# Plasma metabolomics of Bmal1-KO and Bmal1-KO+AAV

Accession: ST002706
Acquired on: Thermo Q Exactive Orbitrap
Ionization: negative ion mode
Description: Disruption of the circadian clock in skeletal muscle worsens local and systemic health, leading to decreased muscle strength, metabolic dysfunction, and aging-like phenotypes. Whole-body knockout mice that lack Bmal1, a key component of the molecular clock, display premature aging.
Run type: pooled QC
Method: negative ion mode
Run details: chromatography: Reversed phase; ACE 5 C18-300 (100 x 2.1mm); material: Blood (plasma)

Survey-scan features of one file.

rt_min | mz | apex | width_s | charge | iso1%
0.06 | 116.928 | 4.7e7 | 1 | - | -
0.06 | 117.928 | 5.3e6 | 1 | - | -
0.06 | 115.921 | 3.1e6 | 1 | - | -
0.06 | 114.934 | 2.4e6 | 1 | - | -
0.06 | 118.927 | 1.3e6 | 1 | - | -
0.06 | 99.925 | 4.1e5 | 1 | - | -
0.06 | 132.923 | 3.7e5 | 1 | - | -
0.06 | 178.815 | 7.9e5 | 1 | - | -
0.06 | 572.131 | 7.2e5 | 1 | 1 | 32
0.06 | 590.097 | 5.6e5 | 1 | - | -
0.06 | 207.931 | 5.1e5 | 21 | - | -
0.06 | 600.126 | 4.0e5 | 1 | 1 | 29
0.06 | 180.813 | 3.8e5 | 1 | - | -
0.06 | 197.902 | 3.0e5 | 1 | - | -
0.06 | 290.854 | 2.7e5 | 1 | - | -
0.06 | 312.859 | 2.2e5 | 2 | - | -
0.06 | 134.865 | 2.4e6 | 1 | - | -
0.06 | 132.868 | 2.3e6 | 1 | - | -
0.06 | 180.900 | 1.7e6 | 1 | - | -
0.06 | 136.910 | 1.7e6 | 1 | - | -
0.06 | 207.918 | 1.3e6 | 1 | - | -
0.06 | 826.560 | 1.2e6 | 1 | 1 | 50
0.06 | 163.929 | 9.1e5 | 1 | - | -
0.06 | 136.863 | 8.1e5 | 1 | - | -
0.06 | 192.928 | 6.9e5 | 2 | - | -
0.06 | 830.591 | 6.7e5 | 1 | 1 | 49
0.06 | 126.881 | 6.1e5 | 1 | - | -
0.06 | 310.864 | 5.6e5 | 2 | - | -
0.06 | 182.896 | 5.2e5 | 1 | - | -
0.06 | 203.936 | 5.2e5 | 1 | - | -
0.06 | 854.590 | 4.4e5 | 1 | 1 | 47
0.06 | 175.929 | 3.3e5 | 1 | - | -
0.06 | 964.327 | 3.3e5 | 1 | - | -
0.06 | 804.575 | 3.2e5 | 1 | 1 | 47
0.06 | 123.902 | 2.5e5 | 1 | - | -
0.06 | 194.924 | 2.4e5 | 2 | - | -
0.06 | 147.942 | 2.0e5 | 1 | - | -
0.06 | 103.920 | 1.9e5 | 2 | - | -
0.07 | 138.907 | 5.8e5 | 1 | - | -
0.07 | 258.915 | 7.8e5 | 2 | 1 | 7
0.07 | 145.942 | 5.2e5 | 2 | - | -
0.07 | 189.931 | 5.2e5 | 2 | - | -
0.07 | 213.056 | 3.9e5 | 1 | - | -
0.07 | 305.082 | 3.5e5 | 1 | - | -
0.07 | 137.024 | 3.3e5 | 1 | - | -
0.07 | 152.978 | 2.8e5 | 2 | - | -
0.07 | 326.903 | 2.7e5 | 2 | - | -
0.07 | 98.906 | 2.4e5 | 1 | - | -
0.07 | 229.050 | 1.9e5 | 1 | - | -
0.07 | 194.905 | 1.8e5 | 2 | - | -
0.07 | 240.911 | 9.5e5 | 2 | - | -
0.07 | 321.872 | 3.0e5 | 2 | 1 | 15
0.07 | 320.886 | 1.9e5 | 2 | 1 | 8
0.08 | 146.938 | 1.7e7 | 2 | 1 | 2
0.08 | 190.928 | 1.4e7 | 2 | 1 | 4
0.08 | 308.863 | 4.0e6 | 2 | 1 | 8
0.08 | 102.948 | 2.4e6 | 2 | 1 | 1
0.08 | 336.858 | 2.3e6 | 1 | 1 | 9
0.08 | 144.943 | 1.1e6 | 2 | 1 | 2
0.08 | 262.858 | 9.5e5 | 2 | 1 | 7
0.08 | 188.933 | 9.3e5 | 2 | - | -
0.08 | 231.931 | 7.4e5 | 2 | 1 | 11
0.08 | 306.868 | 5.4e5 | 2 | 1 | 22
0.08 | 408.788 | 4.9e5 | 1 | 1 | 14
0.08 | 187.942 | 3.6e5 | 1 | - | -
0.08 | 396.788 | 3.3e5 | 2 | 1 | 14
0.08 | 334.863 | 3.2e5 | 1 | - | -
0.08 | 340.835 | 2.9e5 | 2 | 1 | 14
0.08 | 335.862 | 2.8e5 | 2 | - | -
0.08 | 554.718 | 2.7e5 | 1 | - | -
0.08 | 280.869 | 2.6e5 | 2 | - | -
0.08 | 264.873 | 2.3e5 | 2 | - | -
0.08 | 476.776 | 2.3e5 | 2 | 1 | 17
0.08 | 376.851 | 2.2e5 | 2 | 1 | 11
0.08 | 100.004 | 2.0e5 | 8 | - | -
0.10 | 186.934 | 2.1e5 | 2 | - | -
0.10 | 115.040 | 2.0e5 | 19 | 1 | 7
0.10 | 121.029 | 5.9e5 | 11 | 1 | 7
0.14 | 88.988 | 3.8e6 | 36 | - | -
0.31 | 248.960 | 1.9e5 | 28 | - | -
0.57 | 197.808 | 3.8e5 | 2 | - | -
0.57 | 205.840 | 3.4e5 | 2 | - | -
0.57 | 195.811 | 3.4e5 | 2 | - | -
0.57 | 207.836 | 3.2e5 | 2 | - | -
0.57 | 200.965 | 2.1e5 | 31 | - | -
0.57 | 199.805 | 2.1e5 | 2 | - | -
0.58 | 228.960 | 1.5e6 | 3 | - | -
0.58 | 218.970 | 4.1e5 | 3 | - | -
0.58 | 160.842 | 4.0e5 | 3 | 1 | 3
0.58 | 252.996 | 2.6e5 | 3 | 1 | 8
0.58 | 210.949 | 2.2e5 | 3 | 1 | 4
0.58 | 238.957 | 2.1e6 | 2 | 1 | 4
0.58 | 210.962 | 1.1e6 | 2 | 1 | 3
0.58 | 334.939 | 7.0e5 | 2 | 1 | 6
0.58 | 168.949 | 5.7e5 | 2 | 1 | 3
0.58 | 306.944 | 4.6e5 | 2 | 1 | 5
0.58 | 196.944 | 4.1e5 | 2 | 1 | 3
0.58 | 164.962 | 2.6e5 | 3 | - | -
0.58 | 362.934 | 2.3e5 | 2 | 1 | 6
0.59 | 178.978 | 3.1e7 | 3 | 1 | 4
